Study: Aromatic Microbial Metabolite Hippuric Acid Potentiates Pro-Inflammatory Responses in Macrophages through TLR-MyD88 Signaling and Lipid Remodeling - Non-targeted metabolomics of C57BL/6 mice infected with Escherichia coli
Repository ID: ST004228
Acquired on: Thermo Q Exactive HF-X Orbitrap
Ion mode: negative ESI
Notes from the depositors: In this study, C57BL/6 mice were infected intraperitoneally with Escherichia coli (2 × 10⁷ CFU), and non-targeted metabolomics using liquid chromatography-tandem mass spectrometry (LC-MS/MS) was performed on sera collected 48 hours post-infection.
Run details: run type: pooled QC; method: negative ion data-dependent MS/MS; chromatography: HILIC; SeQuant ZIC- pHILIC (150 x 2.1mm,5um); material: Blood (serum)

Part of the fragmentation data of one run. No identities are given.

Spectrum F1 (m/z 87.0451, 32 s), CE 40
mz_values = [59.4883, 69.0828, 78.9590, 87.0451];
intensity_values = [0.03, 0.04, 0.03, 1.00];

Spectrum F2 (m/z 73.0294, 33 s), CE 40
mz_values = [72.8560, 73.0294];
intensity_values = [0.01, 1.00];

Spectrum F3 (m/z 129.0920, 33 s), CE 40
mz_values = [52.9059, 55.2848, 55.7838, 65.4993, 65.8507, 78.2891, 88.0728, 129.0921];
intensity_values = [0.08, 0.08, 0.08, 0.07, 0.07, 0.08, 0.07, 1.00];

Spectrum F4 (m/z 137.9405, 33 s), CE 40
mz_values = [81.9038, 91.0190, 108.0216, 110.8776, 111.9374, 137.9406];
intensity_values = [0.03, 0.05, 1.00, 0.03, 0.15, 0.07];

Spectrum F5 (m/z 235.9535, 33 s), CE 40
mz_values = [61.9881, 79.9574, 107.8618, 177.0920, 192.1136, 206.1277, 221.1501];
intensity_values = [0.48, 0.07, 0.06, 0.08, 0.07, 0.10, 1.00];

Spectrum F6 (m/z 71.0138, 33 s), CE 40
mz_values = [52.8363, 71.0139];
intensity_values = [0.13, 1.00];

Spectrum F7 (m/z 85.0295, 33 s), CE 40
mz_values = [65.0014, 85.0294];
intensity_values = [0.21, 1.00];

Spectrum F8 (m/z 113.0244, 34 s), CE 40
mz_values = [51.7985, 68.9957, 109.3565];
intensity_values = [0.03, 1.00, 0.03];

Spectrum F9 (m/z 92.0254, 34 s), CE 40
mz_values = [59.9672, 60.9665, 74.9907, 75.9622, 75.9902, 75.9944];
intensity_values = [0.10, 0.07, 0.24, 0.05, 1.00, 0.21];

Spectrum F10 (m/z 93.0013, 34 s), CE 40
mz_values = [65.0396, 73.0115, 74.9909, 76.9876, 93.0013];
intensity_values = [1.00, 0.19, 0.64, 0.37, 0.23];

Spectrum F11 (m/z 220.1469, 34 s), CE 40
mz_values = [55.0362, 55.0388, 55.0442, 55.0468, 102.8538, 148.0531, 164.0839, 200.0389, 204.1472, 205.1235, 220.1469];
intensity_values = [0.01, 0.01, 0.01, 0.01, 0.01, 0.05, 0.01, 0.01, 0.01, 0.30, 1.00];

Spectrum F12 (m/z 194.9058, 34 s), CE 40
mz_values = [54.9716, 79.0188, 79.9572, 107.0137, 112.0063, 117.9287, 125.0240, 135.0089, 153.0192, 174.1054, 177.8951, 177.9292, 178.9025, 181.0017];
intensity_values = [0.03, 0.03, 0.06, 0.06, 0.03, 0.04, 0.08, 0.31, 0.09, 0.03, 0.49, 0.04, 0.08, 1.00];

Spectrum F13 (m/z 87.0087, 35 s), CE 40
mz_values = [57.5820, 82.0339];
intensity_values = [1.00, 0.95];

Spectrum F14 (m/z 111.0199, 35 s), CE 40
mz_values = [74.9315, 111.0200];
intensity_values = [0.22, 1.00];

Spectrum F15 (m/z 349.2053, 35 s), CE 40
mz_values = [62.8948, 79.9574, 115.1066, 165.1041, 165.1420, 349.2040];
intensity_values = [0.10, 1.00, 0.09, 0.11, 0.12, 0.97];

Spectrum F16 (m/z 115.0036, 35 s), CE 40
mz_values = [71.0500, 79.8756];
intensity_values = [1.00, 0.74];

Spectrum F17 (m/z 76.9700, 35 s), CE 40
mz_values = [59.9671, 59.9852, 61.9641, 62.0592, 76.9700];
intensity_values = [0.02, 0.01, 0.01, 0.01, 1.00];

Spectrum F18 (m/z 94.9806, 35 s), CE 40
mz_values = [55.8520, 63.5876, 67.2412, 68.4138, 77.9696, 78.5001];
intensity_values = [0.02, 0.02, 0.02, 0.02, 1.00, 0.03];

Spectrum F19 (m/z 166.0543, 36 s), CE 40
mz_values = [67.9928, 68.9957, 79.9573, 80.9568, 80.9654, 83.0139, 151.0068];
intensity_values = [0.01, 1.00, 0.48, 0.06, 0.03, 0.03, 0.04];

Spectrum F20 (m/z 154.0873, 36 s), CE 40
mz_values = [66.0098, 66.0349, 85.0043, 102.0312, 110.0611, 116.8878, 127.0261, 127.0763, 154.0874];
intensity_values = [0.07, 0.04, 0.69, 0.05, 0.05, 0.04, 1.00, 0.05, 0.85];

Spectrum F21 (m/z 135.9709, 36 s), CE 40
mz_values = [50.9963, 80.9652, 109.9421, 135.9709];
intensity_values = [0.03, 0.05, 1.00, 0.43];

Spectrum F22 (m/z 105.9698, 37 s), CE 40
mz_values = [74.9068, 78.9590];
intensity_values = [0.15, 1.00];

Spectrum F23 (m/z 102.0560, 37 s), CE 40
mz_values = [73.0294, 82.9567, 102.0557];
intensity_values = [0.71, 0.33, 1.00];

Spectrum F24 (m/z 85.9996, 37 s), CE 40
mz_values = [63.5501, 71.1132, 85.9996];
intensity_values = [0.07, 0.08, 1.00];

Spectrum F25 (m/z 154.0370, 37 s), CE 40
mz_values = [52.0187, 66.0095, 85.0044, 98.8718, 127.0260, 154.0382];
intensity_values = [0.05, 0.08, 0.71, 0.04, 1.00, 0.23];

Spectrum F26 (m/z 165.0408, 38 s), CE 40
mz_values = [74.9906, 91.0221, 93.0014, 110.9201, 121.0296, 136.0527, 149.0095, 150.0323, 165.0413];
intensity_values = [0.08, 0.04, 0.02, 0.01, 0.19, 0.02, 1.00, 0.03, 0.18];

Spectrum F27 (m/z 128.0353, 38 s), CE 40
mz_values = [57.3468, 72.8292, 77.4906, 128.0352];
intensity_values = [0.30, 0.32, 0.28, 1.00];

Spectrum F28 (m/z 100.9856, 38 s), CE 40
mz_values = [52.8479, 56.5172, 57.4083, 58.3035, 82.6030, 91.7954];
intensity_values = [1.00, 0.98, 0.91, 1.00, 0.97, 0.87];

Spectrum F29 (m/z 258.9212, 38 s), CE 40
mz_values = [57.9100, 214.9143, 240.9107, 258.9214];
intensity_values = [0.04, 0.77, 0.57, 1.00];

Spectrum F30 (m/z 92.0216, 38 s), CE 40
mz_values = [59.9671, 60.9666, 74.9905, 75.9902, 75.9944, 92.0214];
intensity_values = [0.09, 0.08, 0.21, 1.00, 0.14, 0.13];

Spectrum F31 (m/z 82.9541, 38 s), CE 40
mz_values = [65.1920, 66.9593, 70.7541, 82.9542];
intensity_values = [0.02, 0.05, 0.02, 1.00];

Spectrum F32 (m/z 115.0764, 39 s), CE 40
mz_values = [50.3523, 65.3901, 70.6625, 99.9259];
intensity_values = [0.18, 0.17, 0.16, 1.00];

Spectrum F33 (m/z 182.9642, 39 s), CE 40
mz_values = [50.9812, 112.9614, 123.0089, 153.0066];
intensity_values = [0.38, 0.38, 0.91, 1.00];

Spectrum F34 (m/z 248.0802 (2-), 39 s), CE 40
mz_values = [52.1680, 78.2885, 88.4110, 145.8795, 176.9944, 184.0019, 184.5043, 248.0803];
intensity_values = [0.03, 0.03, 0.03, 0.04, 0.07, 0.73, 0.09, 1.00];

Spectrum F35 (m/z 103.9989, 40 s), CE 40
mz_values = [52.0798, 59.0780, 60.9906, 62.0640, 64.9579, 69.0898, 69.9685, 72.9122, 76.9137, 89.9508, 90.8924, 91.0805, 96.8685, 100.1361];
intensity_values = [0.75, 0.87, 0.67, 0.78, 0.71, 0.81, 0.70, 0.79, 0.73, 0.72, 0.86, 0.70, 1.00, 0.71];

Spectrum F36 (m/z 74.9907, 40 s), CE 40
mz_values = [54.9782, 59.9671, 61.6471, 67.1898, 73.0293, 74.9907];
intensity_values = [0.02, 0.86, 0.02, 0.02, 0.05, 1.00];

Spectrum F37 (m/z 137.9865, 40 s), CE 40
mz_values = [77.9653, 81.9500, 108.0216, 111.9372];
intensity_values = [0.05, 0.03, 1.00, 0.19];

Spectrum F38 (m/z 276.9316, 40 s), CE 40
mz_values = [121.0297, 134.0887, 214.9149, 230.0737, 240.9125, 258.9206, 276.9321];
intensity_values = [0.11, 0.07, 0.22, 0.08, 0.21, 0.60, 1.00];

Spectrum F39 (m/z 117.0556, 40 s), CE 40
mz_values = [99.9258];
intensity_values = [1.00];

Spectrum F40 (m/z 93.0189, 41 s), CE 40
mz_values = [65.0396, 73.0115, 74.9908, 76.9877];
intensity_values = [1.00, 0.24, 0.72, 0.32];

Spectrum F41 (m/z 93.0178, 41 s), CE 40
mz_values = [65.0396, 73.0114, 74.9908, 76.9876];
intensity_values = [1.00, 0.27, 0.60, 0.37];

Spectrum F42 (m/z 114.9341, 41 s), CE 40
mz_values = [51.5482, 52.8323, 97.9316, 114.9343];
intensity_values = [0.10, 0.11, 0.24, 1.00];

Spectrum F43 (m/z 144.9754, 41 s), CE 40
mz_values = [55.3334, 63.1160, 67.3595, 100.9258, 116.5814, 122.1251, 128.3987];
intensity_values = [0.92, 0.84, 0.92, 0.98, 0.84, 0.86, 1.00];

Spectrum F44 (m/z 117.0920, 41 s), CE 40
mz_values = [99.9258];
intensity_values = [1.00];

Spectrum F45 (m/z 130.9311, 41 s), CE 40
mz_values = [54.0734, 70.9016, 72.9250, 116.0267, 130.9308];
intensity_values = [0.23, 0.19, 0.20, 0.20, 1.00];

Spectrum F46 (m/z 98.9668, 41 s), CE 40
mz_values = [53.0022, 57.0344, 83.8662];
intensity_values = [0.54, 1.00, 0.49];

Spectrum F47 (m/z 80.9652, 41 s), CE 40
mz_values = [57.9703, 78.9590, 80.9652];
intensity_values = [0.04, 0.08, 1.00];

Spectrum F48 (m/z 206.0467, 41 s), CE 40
mz_values = [79.9573, 125.9286, 166.0544, 195.8997];
intensity_values = [0.23, 0.04, 1.00, 0.03];

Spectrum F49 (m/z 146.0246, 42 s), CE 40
mz_values = [60.3456, 62.1020, 71.5958, 81.6057, 129.7887, 130.9581, 146.0248];
intensity_values = [0.13, 0.12, 0.12, 0.12, 0.12, 0.13, 1.00];

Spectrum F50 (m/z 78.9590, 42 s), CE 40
mz_values = [78.9189, 78.9590, 78.9666];
intensity_values = [0.56, 1.00, 0.16];

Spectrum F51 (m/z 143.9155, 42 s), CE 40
mz_values = [59.8934, 99.9257, 143.9155];
intensity_values = [0.09, 1.00, 0.12];

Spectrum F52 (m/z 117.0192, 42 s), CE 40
mz_values = [59.9741, 99.9257, 99.9547];
intensity_values = [0.02, 1.00, 0.02];

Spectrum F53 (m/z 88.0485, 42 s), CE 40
mz_values = [52.2309, 56.0887, 64.3701, 71.2032, 76.6106, 82.7167, 88.0484];
intensity_values = [0.24, 0.26, 0.26, 0.29, 0.27, 0.29, 1.00];

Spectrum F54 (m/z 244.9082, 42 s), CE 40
mz_values = [50.6131, 53.5587, 82.3611, 141.4513, 152.7547, 174.9709, 179.7267, 230.7921, 244.9081];
intensity_values = [0.04, 0.04, 0.04, 0.04, 0.04, 0.04, 0.04, 0.04, 1.00];

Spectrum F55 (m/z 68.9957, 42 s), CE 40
mz_values = [60.3400, 68.9957];
intensity_values = [0.07, 1.00];

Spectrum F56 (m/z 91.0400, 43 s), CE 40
mz_values = [59.9671, 74.9907, 75.9622];
intensity_values = [0.07, 1.00, 0.01];

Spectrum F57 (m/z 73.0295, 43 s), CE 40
mz_values = [54.9142, 73.0295];
intensity_values = [0.01, 1.00];

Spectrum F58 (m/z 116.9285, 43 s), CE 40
mz_values = [61.2637, 69.8794, 70.6618, 96.5132, 100.9259, 105.1852];
intensity_values = [0.05, 0.05, 0.05, 0.05, 1.00, 0.05];

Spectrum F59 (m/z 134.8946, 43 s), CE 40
mz_values = [93.0345, 134.8947];
intensity_values = [0.17, 1.00];

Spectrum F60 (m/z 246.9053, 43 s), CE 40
mz_values = [116.0430, 228.8700, 246.9058];
intensity_values = [0.04, 0.05, 1.00];

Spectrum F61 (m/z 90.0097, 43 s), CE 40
mz_values = [90.0098];
intensity_values = [1.00];

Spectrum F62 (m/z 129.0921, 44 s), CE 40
mz_values = [52.4231, 81.9597, 129.0922];
intensity_values = [0.08, 0.07, 1.00];

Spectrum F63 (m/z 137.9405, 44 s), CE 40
mz_values = [77.9655, 108.0216, 111.9374, 137.9407];
intensity_values = [0.04, 1.00, 0.21, 0.11];

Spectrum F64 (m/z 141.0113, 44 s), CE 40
mz_values = [50.4387, 50.6075, 83.4012, 141.0112];
intensity_values = [0.26, 0.25, 0.30, 1.00];

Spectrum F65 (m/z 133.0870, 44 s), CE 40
mz_values = [56.2661, 111.7859];
intensity_values = [0.93, 1.00];

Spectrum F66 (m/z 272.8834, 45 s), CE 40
mz_values = [61.9883, 99.9257, 116.9285, 236.8619, 254.8735, 272.8836];
intensity_values = [0.03, 0.03, 1.00, 0.04, 0.03, 0.33];

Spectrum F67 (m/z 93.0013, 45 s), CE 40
mz_values = [65.0396, 73.0114, 74.9907, 76.9876];
intensity_values = [1.00, 0.29, 0.72, 0.41];

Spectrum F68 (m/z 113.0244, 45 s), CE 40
mz_values = [60.2866, 68.9957, 69.5869, 74.1565, 99.8387];
intensity_values = [0.03, 1.00, 0.03, 0.03, 0.03];

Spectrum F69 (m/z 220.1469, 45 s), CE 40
mz_values = [55.0361, 55.0466, 93.0343, 148.0531, 204.1467, 205.1235, 220.1471];
intensity_values = [0.01, 0.01, 0.01, 0.07, 0.01, 0.29, 1.00];

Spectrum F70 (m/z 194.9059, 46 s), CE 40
mz_values = [79.9573, 107.0140, 116.9288, 117.9287, 125.0245, 135.0088, 153.0063, 153.0192, 160.8927, 177.8951, 177.9223, 178.9035, 181.0017, 184.0614];
intensity_values = [0.03, 0.05, 0.03, 0.08, 0.04, 0.20, 0.02, 0.08, 0.06, 1.00, 0.03, 0.15, 0.53, 0.02];

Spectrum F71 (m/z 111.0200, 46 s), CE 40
mz_values = [74.0542, 91.0630, 111.0200];
intensity_values = [0.34, 0.33, 1.00];

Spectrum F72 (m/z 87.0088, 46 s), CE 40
mz_values = [71.4219, 78.9592, 82.7113];
intensity_values = [0.63, 1.00, 0.60];

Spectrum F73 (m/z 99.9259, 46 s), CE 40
mz_values = [58.0299, 99.9259];
intensity_values = [0.05, 1.00];

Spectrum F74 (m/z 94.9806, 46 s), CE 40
mz_values = [58.3795, 77.9696];
intensity_values = [0.02, 1.00];

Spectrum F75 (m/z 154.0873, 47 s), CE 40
mz_values = [66.0096, 85.0043, 102.0311, 127.0261, 154.0873];
intensity_values = [0.07, 0.55, 0.05, 0.73, 1.00];

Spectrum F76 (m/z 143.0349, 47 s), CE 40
mz_values = [92.2827, 102.7099];
intensity_values = [1.00, 0.94];

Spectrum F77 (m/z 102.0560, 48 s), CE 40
mz_values = [73.0294, 102.0561];
intensity_values = [1.00, 0.74];

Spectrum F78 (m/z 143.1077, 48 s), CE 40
mz_values = [57.5443, 68.8733, 71.2677, 72.0863, 88.6101, 99.9259, 136.6956, 138.6431];
intensity_values = [0.10, 0.09, 0.09, 0.10, 0.09, 1.00, 0.08, 0.08];

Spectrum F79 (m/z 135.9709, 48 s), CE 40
mz_values = [80.9653, 109.9420, 121.0802, 135.9711];
intensity_values = [0.05, 1.00, 0.03, 0.30];

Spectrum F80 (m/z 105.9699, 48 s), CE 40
mz_values = [56.9453, 63.0971, 66.3384, 68.3799, 78.9590, 102.6584];
intensity_values = [0.12, 0.11, 0.14, 0.11, 1.00, 0.12];

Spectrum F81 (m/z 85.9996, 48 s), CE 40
mz_values = [52.6963, 54.5465, 61.8482, 75.0730, 85.9996];
intensity_values = [0.06, 0.06, 0.06, 0.07, 1.00];

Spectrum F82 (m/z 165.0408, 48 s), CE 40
mz_values = [74.9906, 75.9394, 91.0219, 93.0014, 93.0342, 121.0295, 136.0534, 143.9162, 149.0095, 149.0296, 150.0318, 165.0409];
intensity_values = [0.10, 0.01, 0.04, 0.03, 0.01, 0.19, 0.03, 0.01, 1.00, 0.02, 0.02, 0.17];

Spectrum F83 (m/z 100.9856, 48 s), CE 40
mz_values = [101.0608];
intensity_values = [1.00];

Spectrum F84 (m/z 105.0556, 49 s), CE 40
mz_values = [53.8300, 59.0136, 68.1316, 72.7013, 92.1237];
intensity_values = [0.59, 1.00, 0.53, 0.60, 0.54];

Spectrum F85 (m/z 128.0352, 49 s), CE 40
mz_values = [59.0383, 118.2514, 128.0347];
intensity_values = [0.41, 0.39, 1.00];

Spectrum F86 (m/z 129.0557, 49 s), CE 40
mz_values = [51.7843, 59.2978, 80.0041, 104.4453];
intensity_values = [0.79, 0.76, 0.92, 1.00];

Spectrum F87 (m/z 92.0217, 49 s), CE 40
mz_values = [60.9665, 74.9908, 75.9902, 81.0317, 92.0210];
intensity_values = [0.12, 0.21, 1.00, 0.04, 0.08];

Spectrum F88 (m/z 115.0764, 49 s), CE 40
mz_values = [59.2610, 66.1775, 70.8038, 87.8554, 99.9258, 103.6933, 109.4028];
intensity_values = [0.05, 0.05, 0.06, 0.06, 1.00, 0.05, 0.05];

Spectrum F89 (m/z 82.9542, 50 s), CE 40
mz_values = [58.0882, 66.9592, 82.9542];
intensity_values = [0.02, 0.07, 1.00];

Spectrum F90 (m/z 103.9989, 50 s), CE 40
mz_values = [78.5756, 102.0408];
intensity_values = [0.99, 1.00];

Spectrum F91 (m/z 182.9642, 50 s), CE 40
mz_values = [109.0168, 112.9616, 123.0088, 132.0518, 139.1120, 153.0067];
intensity_values = [0.39, 0.56, 0.90, 0.35, 0.46, 1.00];
